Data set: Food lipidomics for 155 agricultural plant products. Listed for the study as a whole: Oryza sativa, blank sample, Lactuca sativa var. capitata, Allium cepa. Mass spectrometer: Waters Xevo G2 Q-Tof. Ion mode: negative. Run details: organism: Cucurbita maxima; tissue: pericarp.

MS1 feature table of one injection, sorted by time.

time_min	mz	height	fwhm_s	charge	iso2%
12.03	146.9653	3.0e2	3	-	-
12.03	130.0426	2.7e2	1	-	-
12.03	697.4827	5.9e2	4	-	-
12.03	767.4302	3.2e2	1	-	-
12.04	123.0583	5.1e2	2	-	-
12.04	100.9328	2.4e2	2	-	-
12.04	767.4187	2.8e2	2	-	-
12.04	136.0519	1.9e2	4	-	-
12.04	134.0340	3.0e2	3	-	-
12.04	673.4809	2.7e2	4	-	-
12.06	430.6272	4.0e2	1	-	-
12.06	732.4542	3.1e2	3	-	-
12.06	756.4431	3.0e2	2	-	-
12.06	699.5071	3.2e2	2	-	-
12.06	150.0662	2.0e2	1	-	-
12.07	322.7176	5.1e2	2	-	-
12.07	144.8815	4.1e2	7	-	-
12.07	156.8926	1.9e2	2	-	-
12.07	158.9762	2.7e2	2	-	-
12.07	937.5293	2.6e2	3	1	-
12.08	187.9386	2.1e2	2	-	-
12.08	320.7206	3.9e2	4	-	-
12.08	130.0433	1.9e2	2	-	-
12.09	195.8103	3.0e2	3	-	-
12.09	694.4502	3.4e2	3	-	-
12.09	146.9664	2.3e2	3	-	-
12.09	699.4842	2.8e2	2	-	-
12.09	485.2883	2.2e2	1	-	-
12.09	182.8361	2.1e2	2	-	-
12.10	322.7127	3.2e2	2	-	-
12.10	734.4610	1.9e2	2	-	-
12.10	197.8081	3.7e2	3	-	-
12.11	124.0501	2.7e2	3	-	-
12.11	754.4284	2.0e2	1	-	-
12.12	789.4138	2.3e2	1	-	-
12.12	324.7167	2.6e2	2	-	-
12.12	756.4550	2.1e2	7	-	-
12.12	144.8845	4.0e2	1	-	-
12.12	767.4278	1.9e2	1	-	-
12.13	148.0518	2.7e2	2	-	-
12.13	729.4271	2.2e2	2	-	-
12.13	106.0374	2.2e2	3	-	-
12.13	199.8039	2.1e2	3	-	-
12.14	695.4704	6.8e2	2	-	-
12.14	187.9440	3.4e2	1	-	-
12.14	157.9342	2.2e2	2	-	-
12.14	672.4693	4.7e2	7	-	-
12.14	146.8789	1.9e2	2	-	-
12.14	738.4468	2.0e2	2	-	-
12.15	755.4482	2.8e2	3	-	-
12.15	136.0515	2.7e2	2	-	-
12.15	197.8131	2.4e2	2	-	-
12.16	732.4385	2.2e2	4	-	-
12.17	320.7135	3.7e2	2	-	-
12.17	754.4344	3.5e2	3	1	-
12.17	729.3986	2.0e2	1	-	-
12.17	181.9381	1.9e2	4	-	-
12.18	124.0538	2.0e2	2	-	-
12.19	197.8082	4.7e2	2	-	-
12.19	673.4802	3.9e2	2	-	-
12.19	692.4393	4.7e2	7	-	-
12.19	106.0401	2.1e2	4	-	-
12.19	318.7225	2.0e2	2	-	-
12.19	320.7228	4.4e2	2	-	-
12.19	142.8833	3.5e2	7	-	-
12.20	197.8048	5.6e2	2	-	-
12.20	146.9672	4.3e2	1	-	-
12.21	692.4480	3.4e2	4	-	-
12.21	148.0520	2.3e2	3	-	-
12.21	729.4204	2.1e2	2	-	-
12.21	672.4751	5.9e2	4	-	-
12.21	697.4876	5.2e2	3	-	-
12.21	430.6354	2.2e2	1	-	-
12.22	324.7153	4.9e2	2	-	-
12.22	320.7156	3.2e2	2	-	-
12.22	195.8121	6.0e2	2	-	-
12.22	144.8825	4.9e2	4	-	-
12.22	123.0578	3.4e2	3	-	-
12.23	219.8484	2.7e2	2	-	-
12.23	187.9446	2.0e2	2	-	-
12.23	182.8399	4.1e2	2	-	-
12.24	322.7163	5.2e2	4	-	-
12.24	100.9346	2.7e2	5	-	-
12.25	694.4592	5.0e2	2	-	-
12.25	320.7205	3.7e2	5	-	-
12.25	106.0409	1.9e2	2	-	-
12.25	158.9753	2.9e2	2	-	-
12.25	124.0497	4.0e2	3	-	-
12.25	673.4895	2.7e2	3	-	-
12.25	756.4533	2.3e2	2	-	-
12.26	672.4712	5.6e2	7	-	-
12.26	318.7213	2.1e2	2	-	-
12.26	107.0269	2.6e2	3	-	-
12.28	125.0336	2.4e2	3	-	-
12.28	699.5012	2.0e2	4	-	-
12.28	221.8478	2.6e2	3	-	-
12.29	121.0379	2.1e2	3	-	-
12.30	197.8093	5.7e2	7	-	-
12.31	691.4291	5.5e2	2	-	-
12.31	320.7111	5.1e2	3	-	-
